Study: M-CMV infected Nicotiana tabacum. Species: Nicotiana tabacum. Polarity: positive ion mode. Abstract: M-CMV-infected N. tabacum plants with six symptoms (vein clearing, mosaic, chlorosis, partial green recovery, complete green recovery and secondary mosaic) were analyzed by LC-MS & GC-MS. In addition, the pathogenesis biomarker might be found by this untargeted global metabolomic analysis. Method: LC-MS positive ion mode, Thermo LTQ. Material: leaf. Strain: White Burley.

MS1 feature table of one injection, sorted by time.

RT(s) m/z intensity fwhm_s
39 613.6 2.2e4 1
39 689.8 2.2e4 1
39 237.2 2.1e4 2
39 506.9 2.0e4 2
39 723.7 2.0e4 2
39 738.1 1.9e4 1
39 674.9 1.9e4 2
39 891.8 1.9e4 2
39 531.0 1.8e4 3
39 680.8 1.7e4 2
39 772.0 1.7e4 3
39 783.9 1.6e4 2
39 899.2 1.6e4 4
39 907.4 1.6e4 2
39 641.9 1.6e4 2
39 670.8 1.6e4 3
39 747.8 1.6e4 2
39 818.8 1.6e4 2
39 789.2 1.5e4 3
39 819.7 1.5e4 1
39 931.7 1.5e4 2
39 837.6 1.5e4 3
39 772.8 1.4e4 2
39 753.6 1.4e4 2
39 639.0 1.4e4 3
39 737.2 1.4e4 2
39 682.9 1.3e4 2
39 770.8 1.3e4 5
39 556.1 1.3e4 2
39 552.8 1.3e4 1
39 768.6 1.3e4 2
39 996.6 1.3e4 4
39 551.8 1.2e4 4
39 877.3 1.2e4 3
39 759.4 1.2e4 2
39 749.5 1.1e4 2
39 782.9 1.1e4 2
39 741.4 1.1e4 2
39 805.9 1.1e4 2
39 666.7 1.1e4 3
39 569.9 1.0e4 3
39 194.1 2.6e4 2
40 321.0 3.8e4 1
40 320.1 1.9e4 1
40 152.1 6.0e4 3
40 338.3 5.5e4 3
40 350.0 3.0e4 3
40 277.2 2.5e4 3
40 305.4 2.1e4 2
40 355.4 1.9e4 2
41 334.9 5.8e4 2
41 358.1 2.5e4 2
41 295.0 2.4e4 2
41 334.1 2.0e4 2
41 490.1 1.7e4 3
41 306.2 1.5e4 3
41 290.2 1.2e4 3
41 367.4 1.1e4 3
41 291.0 5.1e4 2
41 151.1 3.8e4 6
41 350.2 2.0e4 3
41 349.5 1.7e4 4
41 86.1 1.5e4 2
41 251.1 1.4e4 3
42 332.2 4.0e4 3
42 195.0 3.9e4 3
42 141.1 2.5e4 2
42 252.2 1.7e4 3
42 221.1 1.3e4 5
42 140.1 1.2e4 6
42 328.1 1.1e4 3
42 89.0 6.0e4 29
42 181.1 5.7e4 11
42 325.1 5.2e4 2
42 127.1 4.0e4 4
42 85.0 3.8e4 3
42 153.1 3.1e4 4
42 97.0 3.0e4 2
42 220.1 1.8e4 4
42 258.3 1.3e4 3
42 248.2 1.3e4 4
42 331.3 1.3e4 3
42 324.2 1.3e4 3
42 327.8 1.3e4 3
42 299.5 1.2e4 4
42 214.0 1.1e4 3
43 192.2 3.7e4 3
43 222.1 3.7e4 4
43 162.3 3.5e4 3
43 360.2 3.4e4 5
43 159.0 3.2e4 3
43 249.2 2.4e4 3
43 256.2 2.1e4 3
43 167.1 5.0e4 4
43 276.2 1.1e4 3
43 298.2 1.0e4 2
43 129.1 5.6e4 2
43 146.1 3.9e4 3
43 143.1 2.1e4 27
43 246.3 2.1e4 3
44 203.1 5.2e4 5
44 132.1 4.1e4 2
44 101.0 3.7e4 30
44 161.1 3.5e4 4
44 110.1 2.3e4 3
44 295.4 2.0e4 2
44 125.0 1.8e4 5
44 108.1 1.2e4 9
44 372.4 1.7e4 3
45 150.2 5.7e4 2
45 394.0 1.5e4 3
45 110.9 3.3e4 4
45 532.3 2.2e4 2
45 234.2 2.1e4 2
45 340.1 1.4e4 3
45 850.0 3.5e4 2
45 308.0 2.6e4 2
45 269.1 2.0e4 5
45 235.2 1.4e4 2
45 849.4 1.0e4 2
46 370.2 5.2e4 2
46 255.1 3.9e4 2
46 251.1 2.1e4 4
46 439.4 1.1e4 2
46 369.4 1.4e4 3
47 244.2 1.2e4 3
48 225.0 5.9e4 2
48 104.1 5.5e4 2
48 228.1 2.1e4 8
48 401.5 1.5e4 2
48 184.1 5.6e4 2
48 183.2 1.5e4 9
49 224.2 1.7e4 16
49 240.2 1.5e4 2
49 365.4 2.3e4 3
49 396.0 1.7e4 3
49 516.9 1.4e4 1
49 522.2 4.2e4 2
49 738.0 3.7e4 3
49 343.1 2.8e4 2
49 684.8 1.8e4 2
49 289.2 1.5e4 1
50 145.0 5.8e4 2
50 701.1 4.5e4 2
50 684.3 2.6e4 3
50 123.1 2.2e4 5
50 342.3 2.0e4 2
50 97.0 1.6e4 2
50 676.2 1.3e4 2
50 179.2 4.0e4 2
51 154.0 2.7e4 5
51 264.3 3.8e4 2
51 474.9 1.3e4 2
51 380.0 2.3e4 2
51 283.2 1.1e4 2
52 248.0 3.9e4 4
52 182.1 3.8e4 4
52 190.1 2.2e4 4
52 247.3 1.6e4 4
52 240.1 1.4e4 4
52 228.1 1.2e4 2
53 267.2 6.3e4 2
53 256.1 5.5e4 2
53 162.2 4.2e4 3
53 249.1 3.8e4 2
53 206.2 3.7e4 5
53 236.2 1.8e4 2
53 293.2 1.4e4 3
53 436.9 2.5e4 3
53 245.2 2.2e4 2
53 203.2 2.2e4 2
53 250.2 1.1e4 3
53 340.2 6.2e4 3
53 192.0 2.5e4 4
53 246.2 2.0e4 3
54 369.0 5.5e4 2
54 209.0 3.4e4 3
54 271.1 2.7e4 2
54 157.0 2.4e4 5
54 413.4 1.3e4 4
54 320.0 1.1e4 3
54 327.1 1.0e4 4
55 132.2 2.9e4 3
55 610.1 1.9e4 2
55 522.1 3.8e4 2
55 88.1 2.3e4 15
55 413.9 2.1e4 2
55 217.1 2.0e4 4
55 276.2 1.1e4 2
56 303.2 4.8e4 2
56 284.1 1.2e4 2
56 341.2 3.7e4 2
56 212.0 3.0e4 2
57 487.0 4.3e4 1
57 395.2 2.5e4 2
57 396.0 3.4e4 2
57 235.0 2.6e4 2
57 191.1 1.6e4 2
57 122.1 1.1e4 10
58 400.2 2.8e4 2
